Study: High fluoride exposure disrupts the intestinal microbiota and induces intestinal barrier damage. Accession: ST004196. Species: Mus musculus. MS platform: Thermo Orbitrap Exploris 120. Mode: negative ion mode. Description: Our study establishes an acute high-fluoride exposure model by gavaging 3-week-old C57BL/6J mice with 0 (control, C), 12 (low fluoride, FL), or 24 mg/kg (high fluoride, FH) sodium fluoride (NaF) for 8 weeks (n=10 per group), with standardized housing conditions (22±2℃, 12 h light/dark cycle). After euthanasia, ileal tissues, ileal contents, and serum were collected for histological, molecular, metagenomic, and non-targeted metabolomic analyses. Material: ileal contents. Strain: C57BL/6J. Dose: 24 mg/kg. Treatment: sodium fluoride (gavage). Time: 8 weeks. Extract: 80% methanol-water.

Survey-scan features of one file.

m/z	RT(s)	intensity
200.0560	57	4.4e5
115.0034	57	4.4e5
181.0172	57	4.4e5
185.0564	57	4.4e5
451.1197	57	4.2e5
306.9349	57	4.1e5
309.0822	57	4.0e5
989.3223	57	3.7e5
387.1503	57	3.6e5
175.0246	57	3.6e5
334.0344	57	3.6e5
250.0386	57	3.6e5
275.0879	58	2.7e6
280.0682	58	1.0e6
495.1458	58	9.5e5
956.3072	58	8.2e5
173.0564	58	7.7e5
148.0435	58	6.5e5
202.0718	58	6.2e5
328.0890	58	5.9e5
362.1194	58	5.4e5
299.0369	58	5.2e5
278.1240	58	5.2e5
573.1786	58	4.2e5
257.1138	58	4.1e5
294.0647	58	4.1e5
546.1458	58	4.1e5
372.1036	58	2.6e6
279.0386	58	1.9e6
231.9670	58	1.7e6
257.0773	58	1.5e6
632.2028	58	9.0e5
403.1460	58	8.1e5
412.1447	58	5.5e5
198.0402	58	5.0e5
429.1241	58	4.5e5
346.1247	58	4.5e5
204.0509	58	4.2e5
495.1818	58	3.6e5
87.0086	58	2.8e6
308.0985	58	2.4e6
201.0376	58	1.6e6
232.9751	58	1.1e6
404.1299	58	9.5e5
182.0456	58	7.3e5
133.0503	58	7.1e5
122.0245	58	6.3e5
470.1505	58	6.1e5
172.0613	58	5.0e5
310.1136	58	5.0e5
278.9802	58	3.7e5
187.0721	58	2.0e6
240.0486	58	7.5e5
321.0742	58	6.9e5
188.9488	59	9.4e5
306.0572	59	5.3e5
233.9462	59	3.8e5
129.0191	59	9.2e5
159.0295	59	9.2e5
286.1039	60	5.4e5
234.0615	60	4.8e5
266.0889	60	1.3e6
274.1039	60	1.7e6
217.1189	60	1.2e6
217.0351	60	1.0e6
301.0495	60	4.9e5
323.0978	60	2.0e6
291.0174	60	1.7e6
451.0356	60	1.3e6
361.1397	61	2.9e6
596.1327	61	2.8e6
461.0643	61	1.9e6
373.1356	61	1.2e6
360.1288	61	9.8e5
248.0534	61	8.2e5
250.0576	61	5.1e5
776.1985	61	3.8e5
315.9675	61	3.6e5
325.9962	61	1.4e6
375.1514	61	8.8e5
371.1563	61	5.6e5
231.1346	61	7.7e5
221.0056	61	3.6e5
428.0431	62	1.7e6
297.0214	62	1.0e6
325.1135	62	9.6e5
370.0223	62	5.7e5
354.0425	62	5.0e5
203.1034	62	1.8e6
495.1823	62	1.3e6
189.0401	62	1.1e6
227.0228	62	5.4e5
75.0086	62	1.8e6
541.1587	62	8.5e5
417.0964	62	5.5e5
264.0180	62	4.2e5
257.0775	62	1.3e6
174.0768	62	9.3e5
258.1454	62	6.3e5
222.0442	62	4.9e5
